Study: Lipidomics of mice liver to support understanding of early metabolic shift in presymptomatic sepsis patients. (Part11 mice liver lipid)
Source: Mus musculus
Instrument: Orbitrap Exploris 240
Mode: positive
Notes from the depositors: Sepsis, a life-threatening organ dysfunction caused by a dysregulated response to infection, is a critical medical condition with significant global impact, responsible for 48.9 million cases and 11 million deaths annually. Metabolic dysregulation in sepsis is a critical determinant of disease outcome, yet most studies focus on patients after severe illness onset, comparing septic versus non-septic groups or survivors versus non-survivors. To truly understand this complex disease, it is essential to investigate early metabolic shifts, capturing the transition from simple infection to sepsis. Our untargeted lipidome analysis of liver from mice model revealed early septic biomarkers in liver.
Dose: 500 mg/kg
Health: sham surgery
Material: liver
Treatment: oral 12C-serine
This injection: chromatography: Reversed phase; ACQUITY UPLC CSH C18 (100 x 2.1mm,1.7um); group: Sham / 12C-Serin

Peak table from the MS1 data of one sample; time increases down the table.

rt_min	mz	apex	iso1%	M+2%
1.41	560.228	2.0e5	-	-
1.41	355.070	1.8e5	-	-
1.41	622.198	1.5e5	-	-
1.41	492.240	1.4e5	-	-
1.41	313.274	1.1e5	-	-
1.42	371.101	1.0e6	29	20
1.42	297.082	8.3e5	-	-
1.42	445.120	7.9e5	44	25
1.42	223.064	7.6e5	-	-
1.42	548.371	6.5e5	33	-
1.42	480.157	4.6e5	36	20
1.42	299.062	3.0e5	-	-
1.42	485.113	2.8e5	29	23
1.42	501.087	2.7e5	34	-
1.42	342.337	1.8e5	-	-
1.42	299.079	1.1e5	-	-
1.43	548.301	9.6e5	38	8
1.43	256.300	9.6e5	20	-
1.43	576.332	6.1e5	43	-
1.43	560.386	4.5e5	50	-
1.43	468.390	3.2e5	26	-
1.43	590.348	2.2e5	-	-
1.43	620.392	2.0e5	42	-
1.44	462.379	4.2e5	25	-
1.44	399.311	3.8e5	23	-
1.44	439.303	3.4e5	20	-
1.44	482.405	2.5e5	-	-
1.44	357.300	2.2e5	-	-
1.44	636.424	1.9e5	36	-
1.44	490.410	1.3e5	-	-
1.44	476.395	1.2e5	32	-
1.45	339.289	1.3e5	-	-
1.45	583.324	1.1e5	-	-
1.46	424.363	2.5e5	34	-
1.47	487.352	4.0e5	26	-
1.49	502.291	3.8e5	25	-
1.49	462.298	1.5e5	-	-
1.49	586.243	1.3e5	-	-
1.49	564.261	1.3e5	-	-
1.49	518.255	1.3e5	-	-
1.50	368.352	7.8e5	25	-
1.50	311.258	2.0e5	19	-
1.50	377.326	1.2e5	-	-
1.51	387.205	2.2e5	17	-
1.51	363.311	1.9e5	23	-
1.51	380.337	1.3e5	-	-
1.51	286.310	1.1e5	-	-
1.51	686.574	1.1e5	-	-
1.52	548.371	6.0e5	32	-
1.53	297.082	3.7e5	-	-
1.53	299.062	2.5e5	-	-
1.54	634.408	1.1e5	45	-
1.55	412.379	3.8e5	25	-
1.55	319.284	1.6e5	-	-
1.56	654.332	1.0e6	36	9
1.56	710.395	4.8e5	39	12
1.56	682.364	3.8e5	37	-
1.56	637.305	2.7e5	33	-
1.56	394.353	1.2e5	27	-
1.56	696.380	1.1e5	41	-
1.57	482.361	1.6e5	30	-
1.59	510.356	1.0e6	28	6
1.59	506.324	1.2e5	32	-
1.60	394.368	1.3e5	-	-
1.61	438.298	1.4e5	24	-
1.61	333.300	1.2e5	-	-
1.63	259.206	5.0e5	20	-
1.65	504.390	3.0e5	27	-
1.67	532.421	2.4e5	32	-
1.67	441.321	2.2e5	25	-
1.67	481.314	1.9e5	25	-
1.67	381.300	1.7e5	-	-
1.67	468.309	1.6e5	-	-
1.67	476.358	1.4e5	36	-
1.68	219.174	3.5e5	11	-
1.72	650.440	5.2e5	34	7
1.73	462.314	1.6e5	25	-
1.80	464.410	1.4e5	25	-
1.80	563.266	1.2e5	39	-
1.81	382.368	1.1e6	24	3
1.81	358.368	5.6e5	24	-
1.81	674.440	1.1e5	-	-
1.82	300.290	4.5e5	19	-
1.86	428.374	1.3e5	-	-
1.90	546.353	1.1e6	27	5
1.90	662.322	4.8e5	33	-
1.90	427.303	4.7e5	23	-
1.90	608.324	4.5e5	32	-
1.90	450.379	1.8e5	-	-
1.90	562.327	1.6e5	-	-
1.90	506.358	1.5e5	-	-
1.90	628.499	1.5e5	40	-
1.90	369.384	1.3e5	-	-
1.90	634.328	1.3e5	-	-
1.90	660.286	1.2e5	-	-
1.91	387.310	2.2e5	-	-
1.92	454.389	4.3e5	28	-
1.94	584.473	1.6e5	-	-
1.97	271.206	1.7e5	17	-
1.98	550.387	1.1e6	31	6
